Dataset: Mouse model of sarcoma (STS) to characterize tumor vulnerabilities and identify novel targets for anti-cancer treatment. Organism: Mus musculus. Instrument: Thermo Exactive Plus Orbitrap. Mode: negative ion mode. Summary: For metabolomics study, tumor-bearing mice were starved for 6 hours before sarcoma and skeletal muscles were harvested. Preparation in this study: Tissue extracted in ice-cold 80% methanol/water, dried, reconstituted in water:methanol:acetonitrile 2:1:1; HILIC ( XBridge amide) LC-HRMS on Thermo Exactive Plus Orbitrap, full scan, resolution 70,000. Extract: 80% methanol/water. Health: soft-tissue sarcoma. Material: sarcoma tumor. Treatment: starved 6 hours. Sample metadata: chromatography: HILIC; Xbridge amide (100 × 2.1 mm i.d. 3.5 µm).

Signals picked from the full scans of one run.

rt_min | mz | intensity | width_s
7.87 | 393.056 | 8.3e4 | 6
7.87 | 400.063 | 7.4e4 | 5
7.87 | 331.139 | 6.1e4 | 6
7.87 | 160.962 | 6.0e4 | 6
7.87 | 259.057 | 4.8e4 | 8
7.87 | 297.120 | 4.7e4 | 5
7.87 | 269.970 | 4.7e4 | 5
7.87 | 458.012 | 4.3e4 | 5
7.87 | 241.094 | 3.4e4 | 6
7.87 | 609.129 | 3.2e4 | 5
7.87 | 529.119 | 3.2e4 | 5
7.89 | 173.009 | 3.6e5 | 9
7.89 | 136.964 | 2.0e5 | 8
7.89 | 156.028 | 1.8e5 | 6
7.89 | 275.101 | 1.7e5 | 6
7.89 | 298.046 | 1.4e5 | 7
7.89 | 237.146 | 1.3e5 | 5
7.89 | 147.030 | 1.2e5 | 13
7.89 | 288.084 | 1.0e5 | 8
7.89 | 234.941 | 9.4e4 | 6
7.89 | 369.022 | 6.1e4 | 30
7.89 | 349.055 | 5.7e4 | 6
7.89 | 450.140 | 5.4e4 | 8
7.89 | 238.982 | 4.8e4 | 9
7.89 | 714.248 | 4.6e4 | 5
7.89 | 227.104 | 4.5e4 | 6
7.89 | 313.066 | 3.8e4 | 6
7.89 | 154.999 | 3.2e4 | 9
7.89 | 248.957 | 2.8e4 | 5
7.91 | 263.475 | 3.5e5 | 7
7.91 | 505.988 | 3.3e5 | 7
7.91 | 129.019 | 2.3e5 | 10
7.91 | 213.124 | 1.6e5 | 6
7.91 | 171.078 | 9.8e4 | 7
7.91 | 168.999 | 9.5e4 | 7
7.91 | 312.464 | 9.2e4 | 7
7.91 | 196.074 | 8.9e4 | 10
7.91 | 601.139 | 8.0e4 | 4
7.91 | 273.011 | 7.3e4 | 6
7.91 | 264.474 | 7.1e4 | 6
